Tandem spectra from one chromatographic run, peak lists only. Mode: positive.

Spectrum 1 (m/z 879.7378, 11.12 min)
575.5041(3) 577.5198(34) 578.5238(88) 579.5280(100) 580.5321(91) 597.4887(3) 601.5217(2) 603.5328(5) 604.5372(25) 605.5441(71) 606.5508(89) 623.5026(2) 862.7850(6)

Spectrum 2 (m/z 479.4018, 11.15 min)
88.1128(100) 89.1176(24) 479.3953(59)

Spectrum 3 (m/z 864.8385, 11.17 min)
551.5015(3) 563.5294(21) 564.5079(12) 565.5505(86) 577.5175(52) 578.5232(6) 579.5284(10) 590.5226(6) 591.5598(100) 593.5867(7) 604.5399(4) 605.5457(10) 619.6005(3) 847.8101(13)

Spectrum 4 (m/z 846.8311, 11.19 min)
263.2374(2) 547.4720(44) 547.5444(6) 549.4876(48) 573.4879(52) 575.5034(100) 577.5192(6) 601.5179(22) 603.5358(3) 759.5717(3) 829.7270(12)

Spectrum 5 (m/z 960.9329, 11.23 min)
102.1291(3) 265.2541(3) 575.5048(13) 577.5202(27) 603.5350(62) 605.5506(11) 631.5676(20) 633.5829(21) 659.5986(12) 661.6119(100) 663.6322(5) 687.6298(33) 689.6458(11) 943.8695(8)

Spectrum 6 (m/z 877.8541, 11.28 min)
265.2530(4) 266.2563(2) 575.5038(2) 576.5073(6) 577.5167(75) 578.5204(100) 579.5269(3) 580.5306(3) 603.5327(57) 604.5361(82) 605.5477(2) 606.5482(4) 860.7773(12) 874.9931(2)

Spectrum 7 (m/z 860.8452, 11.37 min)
561.4871(44) 561.5596(100) 563.5010(36) 563.5735(22) 575.5027(35) 577.5181(17) 578.5194(24) 587.5012(29) 587.5761(13) 589.5185(25) 601.5175(25) 603.5322(16) 604.5352(13) 759.5637(12)

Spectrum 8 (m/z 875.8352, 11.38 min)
263.2378(3) 265.2534(3) 339.2900(2) 575.5036(68) 576.5065(100) 577.5186(40) 578.5218(68) 601.5192(44) 602.5225(83) 603.5355(23) 604.5380(50) 840.7534(3) 858.7639(23) 872.9813(2)

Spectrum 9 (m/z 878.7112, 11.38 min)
265.2527(2) 577.5189(62) 578.5229(88) 579.5266(100) 603.5355(17) 604.5389(57) 605.5445(91) 861.7827(7)

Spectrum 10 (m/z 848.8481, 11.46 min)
549.4882(79) 551.5036(19) 575.5033(100) 577.5189(69) 603.5353(18) 761.5893(3) 831.7459(5)

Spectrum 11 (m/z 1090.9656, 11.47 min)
177.1631(11) 347.2740(1) 361.2900(1) 444.3735(2) 537.4441(7) 603.5118(1) 627.5123(1) 791.6672(2) 793.6859(8) 817.6845(9) 819.6993(1) 923.7880(4) 1073.9259(41) 1090.9530(100)

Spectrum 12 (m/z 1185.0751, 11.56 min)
575.5055(2) 577.5155(3) 601.5206(5) 603.5334(17) 605.5506(8) 631.5662(5) 855.7389(2) 857.7613(4) 883.7739(8) 885.7880(23) 887.8047(2) 911.8036(8) 1168.0468(6) 1185.0713(100)

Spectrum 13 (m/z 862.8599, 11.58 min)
265.2526(3) 505.4963(3) 561.5604(19) 563.5031(100) 563.5738(71) 565.5273(9) 575.5032(13) 577.5188(51) 589.5207(59) 589.5914(42) 591.5351(9) 603.5344(31) 761.5869(10) 845.7827(9)

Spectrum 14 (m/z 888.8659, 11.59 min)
561.5625(3) 575.5049(9) 577.5188(3) 589.5194(100) 589.5901(55) 591.5330(29) 591.6052(3) 601.5177(26) 603.5341(46) 615.5345(9) 617.5506(6) 787.6008(3) 871.7797(9) 871.8411(3)

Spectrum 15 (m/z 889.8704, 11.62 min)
576.5033(8) 589.5177(45) 589.5932(21) 590.5215(100) 590.5934(40) 591.5309(13) 592.5359(25) 601.5183(12) 602.5218(28) 603.5349(22) 604.5375(43) 616.5356(9) 788.6131(11) 872.7740(10)

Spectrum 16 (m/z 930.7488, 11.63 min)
575.5023(5) 601.5192(5) 603.5342(62) 605.5470(3) 629.5482(6) 630.5507(3) 631.5653(100) 633.5807(9) 657.5814(5) 659.5945(4) 913.8212(9) 930.7545(2)

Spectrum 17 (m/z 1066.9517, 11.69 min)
121.1013(3) 177.1638(30) 347.2741(4) 537.4458(17) 603.5131(8) 643.5434(3) 657.5577(3) 669.5583(4) 793.6862(50) 899.7861(10) 913.8012(3) 925.8024(3) 1049.9264(98) 1066.9525(100)

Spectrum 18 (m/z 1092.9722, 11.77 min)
177.1634(7) 347.2746(1) 401.3246(1) 418.3586(1) 444.3745(5) 537.4452(6) 603.5106(1) 629.5260(1) 771.7205(4) 793.6837(12) 819.6971(11) 925.8002(2) 1075.9402(24) 1092.9700(100)

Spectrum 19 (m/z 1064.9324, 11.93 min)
177.1629(5) 269.2251(1) 321.2557(1) 347.2725(1) 537.4456(4) 601.4956(2) 603.5173(2) 655.5482(1) 667.5408(1) 669.5605(1) 791.6683(12) 793.6862(7) 1047.9034(16) 1064.9360(100)

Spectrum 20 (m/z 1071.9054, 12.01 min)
603.5341(4) 604.5352(6) 771.7199(6) 772.7249(15) 800.7579(1) 815.6661(1) 1054.9822(1) 1071.9069(100)

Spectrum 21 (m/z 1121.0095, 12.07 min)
177.1633(2) 444.3742(1) 535.5088(1) 537.4443(1) 597.4874(1) 625.5188(4) 797.7384(1) 799.7542(16) 819.7020(2) 821.7288(5) 823.7555(1) 825.7710(2) 1103.9799(12) 1121.0162(100)

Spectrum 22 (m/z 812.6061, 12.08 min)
184.0726(14) 185.0756(1) 627.5364(4) 629.5146(1) 671.4999(1) 753.5295(1) 769.4806(1) 812.6116(100)

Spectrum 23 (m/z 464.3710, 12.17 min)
74.0978(100) 88.1130(8) 102.1244(2) 137.0094(3) 171.1399(5) 223.0654(2) 343.0119(2) 395.2446(2) 417.3217(5) 429.0820(4) 447.1036(2) 464.3744(91)

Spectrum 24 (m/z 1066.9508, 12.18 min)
121.1009(2) 177.1635(18) 269.2265(2) 321.2575(6) 347.2736(4) 365.3204(2) 537.4450(13) 603.5129(7) 643.5456(2) 657.5592(4) 669.5598(4) 793.6853(57) 1049.9257(34) 1066.9513(100)

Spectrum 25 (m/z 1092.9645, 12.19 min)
177.1634(8) 269.2277(1) 321.2574(3) 347.2743(2) 365.3193(1) 537.4451(6) 603.5126(2) 629.5287(2) 669.5598(1) 683.5760(1) 793.6842(14) 819.7000(15) 1075.9421(17) 1092.9681(100)

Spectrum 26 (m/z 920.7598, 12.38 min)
88.1134(3) 573.4854(1) 575.5066(20) 599.5043(2) 601.5126(3) 621.6195(4) 623.5065(3) 647.4998(4) 647.6294(4) 649.5231(3) 838.6802(1) 903.7326(2) 903.7620(2) 920.7671(100)

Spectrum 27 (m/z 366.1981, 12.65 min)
88.1133(64) 201.0468(11) 223.1098(3) 263.0089(4) 279.0931(100) 279.1844(2) 296.9157(3) 314.9179(2) 331.2491(5) 331.9541(2) 366.1994(30)

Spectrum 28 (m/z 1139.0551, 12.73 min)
601.5183(14) 603.5338(1) 629.5499(2) 811.7523(1) 813.7673(2) 839.7848(18) 841.7999(16) 1122.0394(5) 1139.0662(100)

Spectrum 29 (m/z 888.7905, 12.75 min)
184.0743(1) 575.5020(4) 577.5197(2) 589.5173(32) 591.5352(8) 601.5220(10) 603.5338(15) 615.5380(2) 617.5475(2) 787.6006(2) 806.5667(3) 830.5795(1) 871.7563(2) 888.7959(100)

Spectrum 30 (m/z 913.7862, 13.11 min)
59.0631(4) 184.0706(1) 645.4804(1) 769.4878(1) 782.5647(2) 812.6113(3) 828.5507(8) 831.5754(1) 853.7218(2) 855.7357(4) 896.7651(1) 913.7961(100)

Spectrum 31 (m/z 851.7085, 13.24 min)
550.4895(1) 551.5020(12) 552.5066(18) 577.5176(24) 578.5220(51) 579.5277(1) 580.5323(1) 597.4873(1) 623.5029(2) 764.5229(2) 816.6646(2) 851.7076(100)

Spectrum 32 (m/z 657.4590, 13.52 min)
252.9824(3) 281.0131(12) 282.0105(12) 297.0175(1) 309.0446(31) 310.0447(27) 325.0359(1) 338.0811(5) 550.2914(10) 580.3314(11) 592.3767(67) 622.4180(37) 640.4358(15) 657.4664(100)

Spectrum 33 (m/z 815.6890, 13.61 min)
184.0728(22) 185.0767(1) 630.5480(1) 674.5191(1) 757.5554(1) 772.4969(1) 797.6852(1) 815.6981(100)

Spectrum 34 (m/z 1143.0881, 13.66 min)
577.5190(13) 591.5323(1) 603.5350(2) 605.5485(3) 633.5834(1) 841.8002(4) 842.8041(1) 843.8163(21) 869.8315(18) 1126.0728(1) 1143.0974(100)

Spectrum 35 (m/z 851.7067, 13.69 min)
550.4907(1) 551.5018(8) 552.5054(14) 577.5179(18) 578.5211(39) 579.5220(1) 580.5364(1) 597.4909(1) 623.5018(2) 764.5192(2) 800.6327(1) 816.6608(2) 851.7095(100)

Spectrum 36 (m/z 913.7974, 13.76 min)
59.0637(4) 645.4839(1) 769.4722(1) 782.5642(1) 812.6168(3) 828.5536(6) 831.5625(1) 853.7110(1) 853.7408(1) 855.7415(3) 896.7819(1) 913.7944(100)

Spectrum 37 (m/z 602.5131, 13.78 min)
88.1133(56) 89.0587(1) 133.0844(2) 177.1072(1) 415.2547(3) 416.2538(5) 417.2625(6) 515.3484(2) 525.2107(4) 525.2338(2) 537.2614(5) 585.4495(3) 602.5159(100)

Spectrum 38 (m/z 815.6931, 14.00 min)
184.0730(24) 185.0758(1) 674.5214(2) 757.5492(1) 772.4974(1) 797.6784(1) 815.6979(100)

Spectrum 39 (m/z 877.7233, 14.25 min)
576.5076(3) 577.5184(54) 578.5218(100) 603.5325(30) 604.5369(66) 860.7792(4) 877.7220(25)

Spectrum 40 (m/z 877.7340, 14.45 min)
576.5071(3) 577.5187(54) 578.5223(100) 603.5333(29) 604.5381(63) 860.7794(4)

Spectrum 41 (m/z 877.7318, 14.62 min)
576.5055(2) 577.5173(57) 578.5223(100) 603.5345(28) 604.5380(63) 860.7789(4)

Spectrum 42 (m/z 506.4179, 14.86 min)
88.1136(30) 102.1289(2) 116.1436(100) 165.0895(2) 506.4186(46)

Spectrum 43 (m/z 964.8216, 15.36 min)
59.0634(2) 879.7377(69) 881.7458(2) 882.7579(61) 906.7401(4) 906.7691(4) 920.7290(2) 964.8133(100)

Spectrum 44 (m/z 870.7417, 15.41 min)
184.0732(1) 549.4879(4) 571.4710(4) 573.4899(14) 575.5050(7) 597.4887(4) 599.5044(11) 783.5743(8) 785.5770(1) 810.5946(1) 812.5172(2) 812.6172(4) 853.7274(7) 870.7509(100)

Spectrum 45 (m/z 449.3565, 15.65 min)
59.0634(100) 88.1125(3)

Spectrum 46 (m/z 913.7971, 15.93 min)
59.0636(4) 645.4852(1) 769.4759(1) 782.5533(1) 782.5773(1) 812.5966(1) 812.6249(2) 828.5523(6) 853.7228(2) 855.7397(2) 913.7991(100)

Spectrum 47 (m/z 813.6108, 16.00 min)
184.0736(31) 185.0764(2) 342.3069(1) 627.5344(2) 628.5392(13) 672.4957(2) 770.4874(1) 813.6207(100)

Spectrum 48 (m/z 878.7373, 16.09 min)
577.5186(15) 578.5218(30) 579.5260(36) 603.5325(4) 604.5368(17) 605.5433(28) 861.7802(2) 878.7299(100)

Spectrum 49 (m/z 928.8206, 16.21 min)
537.3975(1) 538.4017(1) 601.5176(9) 603.5330(7) 604.5330(1) 605.5479(2) 627.5336(2) 628.5380(2) 629.5472(21) 631.5622(8) 655.5666(2) 817.5142(1) 911.7952(6) 928.8267(100)

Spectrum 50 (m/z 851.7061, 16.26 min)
550.4897(1) 551.5022(6) 552.5059(10) 575.5045(1) 577.5178(13) 578.5221(25) 579.5287(1) 580.5281(1) 597.4828(1) 623.5030(2) 764.5212(2) 800.6323(2) 816.6641(2) 851.7085(100)

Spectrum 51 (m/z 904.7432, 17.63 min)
577.5211(7) 603.5365(17) 604.5378(24) 605.5452(48) 607.5532(1) 627.5352(2) 631.5649(8) 887.8016(2) 904.7379(100)

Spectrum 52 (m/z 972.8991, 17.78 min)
88.1133(14) 972.8921(100)

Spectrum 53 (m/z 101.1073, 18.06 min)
55.0586(2) 56.0614(3) 59.0635(51) 60.0489(4) 82.9989(2) 84.0890(7) 101.1089(100)

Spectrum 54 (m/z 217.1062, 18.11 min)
54.9914(7) 96.9933(4) 97.9888(4) 98.9764(100) 114.9179(4) 154.0797(6) 157.0168(40) 157.0323(11) 158.0124(22) 173.0791(14) 175.9796(9) 217.1031(81)

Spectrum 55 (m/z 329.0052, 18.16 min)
80.9724(7) 98.9857(86) 162.9264(2) 174.9897(29) 176.9882(25) 194.9115(5) 204.9773(2) 251.0007(17) 252.9931(48) 253.0102(6) 292.8344(6) 329.0031(100)

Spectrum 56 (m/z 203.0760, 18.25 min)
82.9993(100) 101.0097(65) 102.0907(2) 111.0020(4) 119.0217(2) 125.0322(2) 128.9549(3) 142.9783(4) 143.0183(8) 143.0547(73) 161.0627(2) 161.0706(3) 173.1053(3) 203.0786(22)

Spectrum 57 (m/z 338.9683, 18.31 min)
98.9774(28) 158.9968(37) 180.9727(12) 218.9255(37) 219.0216(44) 219.0543(11) 256.9661(72) 278.8559(14) 278.9435(8) 278.9601(8) 279.0742(11) 279.1025(8) 320.8702(10) 338.9708(100)

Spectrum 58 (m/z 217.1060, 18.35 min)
54.9886(4) 58.0678(5) 59.0653(3) 98.9759(100) 157.0159(34) 158.0046(9) 158.0188(9) 164.0805(6) 217.1033(68)

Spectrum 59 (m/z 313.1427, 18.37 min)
65.0412(3) 91.0560(77) 121.0318(4) 149.0243(100) 170.0791(3) 205.0867(39) 229.1573(2) 239.0711(2) 252.9873(3) 254.1436(2) 271.1226(2) 294.8364(2) 296.1830(3) 313.1467(44)

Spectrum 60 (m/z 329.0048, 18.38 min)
98.9856(92) 162.9289(10) 174.9828(6) 174.9951(24) 176.9803(4) 176.9880(20) 251.0080(20) 252.9999(46) 329.0070(100)

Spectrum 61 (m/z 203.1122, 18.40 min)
81.0424(2) 82.9996(100) 101.0105(70) 101.9497(4) 101.9707(5) 102.9530(8) 128.9458(8) 143.0151(13) 143.0562(92) 161.0618(11) 161.0933(11) 203.1106(55)

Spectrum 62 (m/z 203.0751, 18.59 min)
82.9992(100) 101.0091(72) 102.0938(2) 111.0048(3) 143.0191(18) 143.0552(81) 161.0661(3) 186.1086(6) 203.0757(11)

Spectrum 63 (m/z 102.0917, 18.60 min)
58.0685(8) 60.0477(100) 60.0837(18) 72.0822(2) 74.0979(7) 102.0931(91)

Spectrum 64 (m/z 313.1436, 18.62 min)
91.0556(76) 93.0415(2) 98.9737(2) 128.0367(2) 149.0229(100) 205.0841(34) 212.1435(8) 239.0686(9) 296.1949(5) 313.1432(54)

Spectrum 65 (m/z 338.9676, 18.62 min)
98.9769(29) 154.9358(6) 158.9944(37) 172.9471(7) 180.9724(14) 196.9144(6) 218.9207(5) 219.0328(9) 219.0534(6) 256.9645(75) 278.8923(6) 279.0789(11) 302.8855(6) 338.9698(100)

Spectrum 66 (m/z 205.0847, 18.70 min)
83.9989(16) 84.9949(77) 103.0046(100) 118.0864(55) 127.9583(54) 128.9546(39) 145.0144(45) 145.0541(90) 152.0831(13) 169.9697(49) 186.9877(9) 187.0032(37) 187.9946(28) 188.0933(9)

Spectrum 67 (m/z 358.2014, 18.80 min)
149.0228(3) 152.0588(4) 165.0688(3) 196.9193(2) 215.0229(2) 228.0890(2) 229.0431(2) 256.9646(17) 313.1424(6) 341.0931(100) 358.2053(16)

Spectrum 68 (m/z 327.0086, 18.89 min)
77.0417(7) 98.9842(100) 151.0549(15) 152.0647(14) 153.0700(9) 168.0654(8) 174.9933(52) 181.0657(5) 215.0262(29) 229.0985(7) 233.0434(6) 251.0027(69) 251.0536(6) 327.0098(95)

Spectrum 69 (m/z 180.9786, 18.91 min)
61.0706(6) 62.9304(3) 98.9750(51) 107.0879(16) 139.9999(42) 180.9784(100)

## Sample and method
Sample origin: Mus musculus
Study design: Mice fed a 5% ethanol diet for 10 days were injected with adenovirus expressing shRNA against Bmal1 or a control shRNA (Lacz) to test how Bmal1 knockdown affects liver metabolism. Liver tissue from each group was pooled. Pooled plasma, lipid standards and pooled experiment samples served as QC and standards.
Run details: material: liver tissue (pooled); method: positive mode; genotype: control (shLacz adenovirus); treatment: 5% ethanol diet, 10 days
Data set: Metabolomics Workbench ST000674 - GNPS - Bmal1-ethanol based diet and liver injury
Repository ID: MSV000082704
